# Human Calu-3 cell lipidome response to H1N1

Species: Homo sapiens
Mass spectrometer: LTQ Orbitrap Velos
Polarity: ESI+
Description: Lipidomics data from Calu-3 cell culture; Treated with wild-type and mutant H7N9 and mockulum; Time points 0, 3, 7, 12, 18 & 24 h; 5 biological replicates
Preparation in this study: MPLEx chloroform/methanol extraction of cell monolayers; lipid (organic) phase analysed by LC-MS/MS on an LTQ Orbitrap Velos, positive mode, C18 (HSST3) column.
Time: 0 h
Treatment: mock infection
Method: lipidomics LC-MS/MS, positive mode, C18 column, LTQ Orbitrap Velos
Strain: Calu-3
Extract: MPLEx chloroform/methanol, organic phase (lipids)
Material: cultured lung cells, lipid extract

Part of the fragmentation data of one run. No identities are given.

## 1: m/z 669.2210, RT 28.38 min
651.336(100.0),650.363(84.8),550.638(37.1),583.970(36.6),312.262(34.3),639.590(32.9),587.944(32.5),611.013(31.4),567.111(30.8),659.627(30.1),358.339(29.9),571.508(28.3),593.510(28.2),625.695(26.8),299.135(26.3),613.214(26.1),428.386(24.4),507.019(23.7)

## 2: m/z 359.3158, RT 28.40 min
341.351(100.0),299.007(6.1)

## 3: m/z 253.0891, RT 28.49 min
235.141(100.0),210.998(94.5),195.004(78.4),192.951(49.9),207.227(22.9),217.195(17.0),176.944(13.0),169.050(11.4),175.090(11.3),197.131(9.8),225.117(7.1),165.201(5.5),161.172(5.1),153.109(4.3),137.169(3.8),191.137(3.8),196.032(3.6),199.133(3.5)

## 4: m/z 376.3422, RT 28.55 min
358.247(100.0),288.039(76.6),315.984(54.9),151.055(37.3),243.945(25.9),332.081(16.8),313.309(13.4),280.219(12.7),115.146(11.5),317.344(10.8),140.027(9.8),289.864(8.3),209.108(7.5),314.706(7.5),129.053(7.4),219.161(7.0),359.341(6.3),270.276(6.0)

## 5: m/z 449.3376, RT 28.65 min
431.307(100.0),432.155(32.7),389.221(29.3),405.024(22.0),391.166(16.5),364.082(15.5),280.882(14.5),413.455(13.1),392.653(12.4),433.193(12.2),354.434(10.8),243.037(9.6),386.264(8.5),378.256(8.2),273.202(8.1),347.006(8.0),309.186(7.9),363.418(7.7)

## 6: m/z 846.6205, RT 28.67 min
661.733(100.0),759.574(50.8),828.649(34.6),786.355(25.1),803.425(21.2),787.650(18.9),748.544(15.3),184.035(13.6),829.567(13.1),628.486(10.9),800.652(10.8),758.721(10.3),475.429(8.2),678.447(7.8),590.470(7.5),505.289(7.4),762.358(6.5),810.695(6.3)

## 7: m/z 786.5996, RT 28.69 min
183.993(100.0),727.374(10.9),769.579(8.2),768.417(8.1),742.637(6.3),504.456(5.9),505.184(5.8),666.129(4.9),667.679(4.5),759.731(4.0),521.206(3.9),658.720(3.7),725.265(3.7),772.861(3.5),662.823(3.4),503.143(3.1)

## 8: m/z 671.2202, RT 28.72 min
653.389(100.0),573.450(79.3),652.687(77.6),611.173(58.0),586.059(50.5),643.785(46.4),661.701(45.8),397.338(41.5),635.003(40.6),613.182(40.0),654.319(38.0),627.160(37.6),481.376(35.2),559.645(34.1),346.055(30.7),311.315(30.5),625.200(29.8),589.040(28.3)

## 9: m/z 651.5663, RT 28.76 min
651.575(100.0),296.186(95.3),311.297(86.4),341.310(19.0),152.057(4.4)

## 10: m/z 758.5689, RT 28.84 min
183.997(100.0),503.158(27.1),281.022(22.2),740.454(17.0),429.131(13.6),741.745(6.6),741.133(5.1),698.325(4.7),504.267(4.7),281.994(4.6),341.109(4.6),355.027(4.4),617.698(3.3)

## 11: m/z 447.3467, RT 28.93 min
335.162(100.0),289.132(54.4),431.132(47.6),429.243(38.6),141.068(34.0),279.133(18.6),166.996(12.4),387.172(10.1),363.166(9.2),375.315(9.1),430.274(8.6),403.286(7.2),330.219(7.0),420.307(6.7),309.185(6.7),369.300(6.6),411.311(6.5),391.035(6.5)

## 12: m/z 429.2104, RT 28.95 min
318.911(100.0),429.206(91.2),208.880(11.6),341.046(9.1),370.940(6.8),402.040(6.5),317.134(6.3),411.175(3.4)

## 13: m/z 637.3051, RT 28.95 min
581.241(100.0),525.179(44.7),393.085(20.4),637.303(16.0),337.023(9.0),469.117(4.8),311.293(3.6)

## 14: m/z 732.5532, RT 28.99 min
183.989(100.0),676.408(15.8),714.961(13.5),714.114(9.5),669.478(4.4),675.527(4.1),547.507(4.1),591.621(4.0),185.011(4.0),715.594(3.9),702.102(3.5),672.237(3.2),643.422(3.0)

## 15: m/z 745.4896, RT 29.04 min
184.028(100.0),745.495(62.8),219.165(62.5),727.700(18.0),685.596(17.8),728.629(14.5),623.416(10.8),726.917(9.7),503.306(8.8),672.755(8.7),399.214(7.0),686.693(6.8),507.222(5.9),415.974(5.9),439.172(5.1),709.868(5.1),504.357(4.7),689.393(3.8)

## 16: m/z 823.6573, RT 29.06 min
423.254(100.0),764.626(19.7),725.743(11.3),805.584(8.8),738.486(5.6),736.672(4.4),640.631(4.3),763.530(3.8),783.915(3.6),633.594(3.6),793.445(3.6),184.045(3.4)

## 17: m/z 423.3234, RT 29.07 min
405.261(100.0),382.237(30.1),406.249(28.2),363.144(25.0),414.779(22.5),380.235(17.3),367.312(13.8),381.263(12.3),377.272(7.4),365.104(7.0),293.149(6.2),379.157(4.8),267.109(4.7),391.385(4.3),279.191(4.2),324.918(4.1),387.297(3.9),366.116(3.9)

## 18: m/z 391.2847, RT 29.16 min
279.069(100.0),148.944(75.8),261.009(60.8),113.066(45.5),233.067(23.9),166.992(16.0),289.149(10.8),71.053(6.8),141.100(6.5),251.144(6.0)

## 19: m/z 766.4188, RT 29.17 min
184.073(100.0),766.418(81.3),668.473(63.0),146.982(13.2),707.496(8.1),327.175(8.0),133.086(6.9),328.176(5.2),291.231(4.2),561.526(4.1),247.207(3.6)

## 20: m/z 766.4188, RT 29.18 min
668.459(100.0),707.478(85.9),749.514(67.4),625.651(48.7),183.938(26.0),748.175(24.4),706.423(23.5),548.339(21.1),667.481(12.1),708.703(9.0),723.429(8.4),679.315(8.1),705.469(7.8),690.533(7.2),681.234(6.4),731.496(5.7),481.121(5.5),698.512(5.5)

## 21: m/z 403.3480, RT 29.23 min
385.360(100.0),367.403(43.3),384.273(8.6),366.382(6.8),365.372(5.7),343.240(5.5),284.300(5.3),312.336(4.1),383.318(4.0),272.258(3.4),357.368(3.4),230.144(3.3),217.208(3.3)

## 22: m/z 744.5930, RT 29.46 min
184.023(100.0),603.578(58.2),688.439(13.1),726.658(10.5),659.391(6.3),684.658(5.6),632.430(5.4),685.551(5.0),185.084(3.1)

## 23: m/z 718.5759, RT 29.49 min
183.990(100.0),700.694(15.0),658.008(9.2),636.391(7.9),633.377(7.2),675.564(6.9),699.810(6.4),682.417(5.3),431.497(5.2),681.107(5.2),684.866(5.0),481.401(4.9),353.312(4.8),620.477(4.6),701.546(4.2),522.526(3.8),594.776(3.7),619.387(3.6)

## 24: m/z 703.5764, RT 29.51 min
491.794(100.0),621.815(94.4),532.333(89.6),698.133(87.8),686.702(78.8),685.564(77.7),484.253(74.9),645.692(74.8),515.540(74.4),647.522(68.7),495.372(62.2),681.409(59.2),505.360(57.6),675.295(49.4),657.567(49.0),605.812(47.5),692.987(41.3),375.186(40.1)

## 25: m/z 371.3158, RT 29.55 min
328.975(100.0),353.235(43.9),194.977(22.9),355.063(22.0),259.184(20.4),295.021(14.6),310.960(13.1),283.062(9.1),325.223(6.7),354.251(6.7),241.189(5.9),147.026(4.9),286.950(3.9),268.960(3.8)

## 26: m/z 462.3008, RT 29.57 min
178.027(100.0),162.009(91.9),179.035(53.5),137.001(38.9),163.004(23.5),138.993(12.8),120.982(10.1)

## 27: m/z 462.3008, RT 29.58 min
177.975(100.0),161.975(38.6),136.938(17.0),178.970(13.3),445.353(4.0),162.961(3.3)

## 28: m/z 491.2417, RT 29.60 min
224.978(100.0),491.239(63.0),489.224(40.9),223.978(15.3),487.208(12.4),208.983(5.3),207.975(4.1),488.222(4.0)

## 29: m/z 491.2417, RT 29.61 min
489.246(100.0),488.252(57.0),486.308(9.8),487.267(7.9)

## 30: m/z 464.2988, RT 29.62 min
180.025(100.0),164.007(92.4),181.033(54.3),138.999(38.8),165.002(26.1),140.991(13.7),122.980(8.1),178.027(4.9),162.009(4.9),407.251(3.7),123.975(3.1),150.986(3.0)

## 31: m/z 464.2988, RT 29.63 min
179.922(100.0),163.943(35.6),422.229(25.6),464.293(24.1),138.885(18.1),181.030(14.1),446.329(13.5),408.292(8.3),179.011(7.6),421.225(7.5),406.422(6.9),447.257(6.8),177.966(5.7),404.272(4.5),162.977(4.4),405.325(4.2),407.317(3.8),122.925(3.5)

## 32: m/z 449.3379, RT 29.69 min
431.246(100.0),432.336(21.9),407.121(20.4),375.240(15.2),109.092(14.7),371.230(13.1),295.228(12.4),293.189(11.5),413.483(11.1),231.035(11.1),440.897(10.9),386.442(10.4),389.231(10.2),393.266(9.0),405.228(8.0),324.210(7.6),255.182(7.0),421.503(6.8)

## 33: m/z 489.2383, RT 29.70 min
487.217(100.0),486.203(22.8),471.339(11.0),470.284(11.0),485.148(9.4),458.299(5.7),263.235(5.1),369.174(3.8),480.812(3.3)

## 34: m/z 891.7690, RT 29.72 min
873.598(100.0),804.488(92.9),491.324(78.7),607.464(72.4),832.698(48.0),706.642(29.6),874.640(28.6),855.417(22.6),848.233(21.5),861.386(18.8),863.665(17.2),489.348(15.6),760.109(13.9),578.177(13.2),631.655(12.9),770.618(11.8),612.144(11.6),839.245(11.0)

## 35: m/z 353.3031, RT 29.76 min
335.303(100.0),310.087(57.3),309.019(54.6),337.251(52.6),342.142(38.9),311.116(38.5),307.099(33.6),265.177(31.9),293.353(31.7),212.121(29.3),297.100(28.4),245.264(27.9),186.813(27.0),279.142(21.2),213.066(18.4),227.140(16.7),323.174(15.4),136.157(14.8)

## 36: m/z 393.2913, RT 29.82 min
149.023(100.0),150.026(90.0),151.028(39.1),217.018(18.5),95.086(6.2),109.101(4.7),295.314(4.4),155.011(3.5),375.313(3.0)

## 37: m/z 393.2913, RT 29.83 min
375.305(100.0),352.266(44.9),281.173(37.2),334.321(20.7),280.233(19.9),293.261(18.7),327.387(15.2),148.968(11.8),149.969(11.8),321.075(11.5),261.181(11.0),283.277(11.0),225.988(10.7),239.292(10.5),335.403(10.2),376.390(9.4),279.248(9.4),299.695(9.2)

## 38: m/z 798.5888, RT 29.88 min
739.556(100.0),184.145(55.5),591.639(54.3),780.543(25.8),711.680(9.6),738.620(9.2),207.962(6.8),755.878(6.1),781.300(4.9),615.648(4.9),613.656(4.8),460.259(4.8),184.998(4.5),754.867(3.7),657.632(3.6),530.462(3.5),740.848(3.4),768.860(3.3)

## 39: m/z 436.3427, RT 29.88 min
98.984(100.0),184.073(70.6),125.000(69.9),149.022(24.8),349.200(9.8),212.946(8.1),210.951(7.9),291.029(7.6),151.012(7.0),350.200(6.3),104.944(5.7),420.499(5.5),288.723(5.4),100.108(5.1)

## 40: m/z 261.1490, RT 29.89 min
243.080(100.0),215.085(31.6)

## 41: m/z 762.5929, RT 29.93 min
183.985(100.0),185.003(21.6),577.667(13.3),744.491(9.4),186.010(6.4),703.603(5.5),621.634(3.7),745.560(3.6)

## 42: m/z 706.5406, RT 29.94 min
184.047(100.0),647.021(56.0),672.686(53.2),428.841(52.8),483.510(47.4),703.300(46.2),455.334(44.8),688.515(41.7),485.368(40.5),451.256(39.7),701.437(38.1),609.801(38.1),670.511(37.0),632.665(33.9),671.745(32.8),323.276(31.9),499.220(29.8),631.809(28.5)

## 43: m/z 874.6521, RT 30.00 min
689.671(100.0),856.638(44.3),815.650(26.2),590.107(22.5),857.518(13.5),490.276(13.0),491.198(12.1),492.373(10.3),787.548(9.8),184.072(7.5),614.874(6.7),776.659(6.0),656.279(5.7),489.435(5.4),844.574(5.1),832.357(4.6),687.659(4.5),852.132(4.4)

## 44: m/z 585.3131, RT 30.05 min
567.292(100.0),461.417(96.0),566.408(50.3),371.381(33.1),300.934(28.1),576.917(19.7),568.199(15.4),549.364(14.9),571.441(13.8),525.403(13.5),523.444(13.0),227.088(11.0),353.339(9.8),443.082(9.7),528.436(8.7),485.190(8.1),439.517(7.5),462.221(7.4)

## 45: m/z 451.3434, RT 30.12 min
433.218(100.0),395.253(27.1),434.316(25.4),443.104(23.1),407.162(21.0),391.261(19.1),394.273(15.4),392.265(14.2),245.023(14.0),415.479(13.0),410.063(12.4),435.147(11.2),313.323(10.5),364.800(10.5),393.447(9.9),297.326(9.8),329.180(9.4),387.421(8.2)

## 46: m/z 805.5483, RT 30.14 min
746.556(100.0),788.722(61.3),787.590(48.5),620.698(42.1),521.320(28.6),786.939(20.5),184.094(18.1),707.640(16.0),763.489(15.6),773.464(14.5),733.607(14.0),754.562(13.2),769.247(13.1),520.324(11.9),783.901(11.6),745.438(11.4),681.664(11.4),775.955(10.9)

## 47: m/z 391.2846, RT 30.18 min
279.120(100.0),148.971(91.5),113.076(30.2),261.085(23.4),166.975(18.2)

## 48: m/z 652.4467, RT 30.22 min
369.208(100.0),367.082(26.5),311.235(14.2),368.100(13.8),282.985(11.9),297.196(11.1),269.120(10.7),592.433(10.1),184.923(10.1),634.243(9.6),329.061(9.4),241.040(9.3),635.264(9.1),255.038(8.4),227.085(8.1),312.070(7.4),198.967(6.4),339.005(4.4)

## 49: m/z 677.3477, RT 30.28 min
618.530(100.0),592.220(92.7),270.716(91.4),588.555(89.5),371.252(89.2),322.193(74.3),614.640(71.4),389.310(63.3),639.292(58.0),321.111(57.5),655.892(57.5),617.377(56.8),395.279(55.0),392.929(54.9),607.334(54.5),531.983(54.5),547.305(52.4),427.339(51.8)

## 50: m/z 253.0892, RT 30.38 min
235.133(100.0),210.958(84.7),192.978(49.0),195.094(40.0),217.256(30.5),174.997(26.3),225.140(15.8),176.978(13.4),197.043(11.0),150.975(10.9),196.090(10.0),207.231(9.0),209.104(8.5),183.187(5.3),133.033(4.7),165.111(4.5),123.026(4.5),136.080(4.0)

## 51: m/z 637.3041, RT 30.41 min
581.242(100.0),525.179(46.2),393.086(19.5),637.302(12.1),337.023(10.4),469.117(7.1)

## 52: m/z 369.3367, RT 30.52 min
281.012(100.0),327.167(95.8),267.202(51.5),351.281(46.8),85.034(27.1),285.357(25.5),339.347(20.2),147.040(16.2),309.005(14.9),243.251(14.1),287.337(12.0),259.223(11.1),311.193(10.6),313.122(10.4),161.004(9.5),229.202(8.5),233.186(7.9),217.199(7.6)

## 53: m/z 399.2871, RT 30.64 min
279.174(100.0),299.106(96.7),381.252(13.0),199.085(11.1),143.065(10.9),339.067(6.9),357.220(3.7),255.125(3.4),337.234(3.4)

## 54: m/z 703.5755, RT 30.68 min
184.029(100.0),685.646(69.2),659.119(21.0),694.529(20.1),645.607(18.7),643.105(16.5),618.109(14.9),661.733(13.6),671.428(13.0),644.350(12.3),682.256(11.6),686.659(11.5),605.798(11.4),334.256(11.0),504.372(10.9),667.634(10.5),624.703(10.3),316.995(10.2)

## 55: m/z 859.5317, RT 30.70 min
859.543(100.0),841.692(66.6),184.026(38.8),674.589(18.1),800.691(12.6),798.186(12.0),599.622(11.7),799.671(11.5),577.420(11.4),738.148(11.3),815.786(10.7),786.388(9.6),774.772(8.1),467.418(7.9),772.683(7.8),478.288(7.8),185.033(7.3),521.288(7.1)

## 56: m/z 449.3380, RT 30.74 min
431.342(100.0),389.005(32.6),432.174(21.3),405.214(21.0),391.278(19.7),406.714(19.1),440.130(13.2),335.321(12.8),440.835(11.4),403.439(9.4),394.973(9.1),360.881(7.8),330.350(6.8),390.197(6.5),364.802(6.5),341.228(5.9),393.259(5.8),170.968(5.7)

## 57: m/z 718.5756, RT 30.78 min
184.043(100.0),701.598(23.3),700.544(22.9),699.940(14.3),674.135(7.8),183.170(6.8),571.139(6.6),633.181(6.4),658.315(5.0),533.454(4.7),580.341(4.7),577.801(4.5),559.387(4.2),652.767(4.1),598.456(4.1),443.358(4.0),682.214(4.0),463.277(3.7)

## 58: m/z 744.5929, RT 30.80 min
184.008(100.0),603.718(18.5),659.307(14.8),684.559(13.7),685.533(13.1),624.440(12.8),726.824(12.6),725.963(9.2),686.574(8.1),504.257(8.0),683.949(7.1),623.258(5.1),700.136(4.9),233.205(4.7),185.016(4.4),682.464(4.3),670.656(4.2),688.570(4.2)

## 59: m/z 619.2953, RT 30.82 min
589.282(100.0),563.262(63.8),507.291(16.2),417.210(12.8),361.198(11.1),473.421(6.8),533.336(5.5)

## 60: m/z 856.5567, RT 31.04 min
184.092(100.0),769.623(68.3),771.520(21.7),797.494(18.5),600.578(15.5),838.520(11.6),572.336(11.2),599.937(9.7),820.613(8.8),770.538(7.6),306.009(7.1),796.586(6.9),758.628(6.5),813.553(6.2),798.144(6.0),574.568(5.7),573.505(5.5),825.606(5.5)

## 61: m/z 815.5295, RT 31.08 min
505.268(100.0),184.066(80.3),756.558(72.5),797.704(71.0),717.597(33.3),772.480(21.4),715.636(21.0),783.494(17.5),185.119(14.2),729.073(12.7),757.830(11.4),738.360(10.9),716.594(10.5),798.419(10.5),660.502(9.9),755.470(9.8),503.247(9.7),311.279(9.1)

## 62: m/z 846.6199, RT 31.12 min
661.639(100.0),787.635(46.1),562.190(18.0),828.493(15.2),564.284(13.7),788.564(11.8),786.299(10.5),803.569(9.8),759.632(8.9),829.352(7.3),574.552(7.3),184.007(7.2),705.951(6.7),506.287(6.1),772.688(5.3),663.613(5.1),504.426(4.8),810.521(4.8)

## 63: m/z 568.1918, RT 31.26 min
519.106(100.0),371.139(31.9),550.478(12.4),551.448(9.6),508.267(8.6),549.487(4.6),510.341(3.8)

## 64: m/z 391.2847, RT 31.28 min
279.113(100.0),148.963(78.2),113.073(24.7),260.975(24.4),166.980(15.6),71.089(7.3)

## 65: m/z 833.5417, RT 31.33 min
648.286(100.0),592.282(87.8),704.313(43.6),746.558(10.6),815.457(6.0),486.274(4.1)

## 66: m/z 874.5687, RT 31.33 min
184.073(100.0),503.156(15.6),336.064(12.6),787.434(12.4),858.320(7.1),719.478(7.0),820.536(6.8),530.668(6.7),570.700(6.6),497.435(6.5),359.907(6.5),588.867(6.4),437.265(6.3),566.116(6.2),548.110(6.1),214.147(6.1),184.917(5.8),92.068(5.3)

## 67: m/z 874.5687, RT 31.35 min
689.761(100.0),874.575(65.5),787.532(58.2),865.214(44.2),856.654(24.0),788.687(13.4),866.100(12.7),592.163(11.7),789.676(11.2),857.775(10.7),754.687(9.9),815.585(9.7),816.687(9.0),690.693(8.9),814.683(7.7),776.723(7.6),633.609(6.7),601.551(5.4)

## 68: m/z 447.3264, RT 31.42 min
228.206(100.0),432.417(97.7),229.120(93.8),289.153(89.0),141.156(74.7),429.464(64.1),307.229(38.4),242.228(37.0),241.141(16.8),430.123(16.7),431.253(14.0),85.079(12.2),387.023(11.3),403.455(10.9),412.451(9.9),428.859(8.9),433.394(8.8),387.923(7.0)

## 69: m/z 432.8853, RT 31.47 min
320.895(100.0),322.862(80.4),318.899(12.3),210.857(10.7),208.865(8.6),415.176(8.6)

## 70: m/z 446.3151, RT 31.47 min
446.314(100.0),431.291(33.0),228.148(27.4),241.156(7.7)

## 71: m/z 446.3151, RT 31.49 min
228.093(100.0),431.301(60.8),241.151(25.2),428.250(8.7),430.140(6.5),429.213(4.5),229.087(4.4),432.503(3.6)

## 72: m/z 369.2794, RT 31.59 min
281.027(100.0),327.089(84.6),351.242(49.6),147.005(21.3),309.167(18.3),285.266(14.2),243.246(11.5),324.331(10.9),203.139(10.8),313.121(10.3),233.226(10.2),135.162(8.3),287.156(8.2),267.327(7.5),207.104(6.5),299.186(5.9),327.881(5.9),281.940(5.7)

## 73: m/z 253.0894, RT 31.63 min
235.139(100.0),211.050(82.7),194.974(55.7),192.946(32.2),217.178(26.9),177.009(12.3),175.091(10.2),137.109(8.7),168.988(8.2),197.071(7.2),207.234(7.2),150.991(7.1),179.164(6.0),125.105(5.5),123.122(4.4),138.064(3.7),236.239(3.3),225.256(3.1)

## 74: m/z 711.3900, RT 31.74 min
519.545(100.0),693.409(55.5),565.686(41.3),655.284(40.3),668.523(37.9),653.551(31.7),669.428(30.6),648.562(27.3),650.962(27.1),613.400(24.7),694.416(24.1),625.967(23.2),591.540(22.7),667.197(20.3),458.428(19.0),702.480(19.0),692.432(17.2),470.352(15.9)
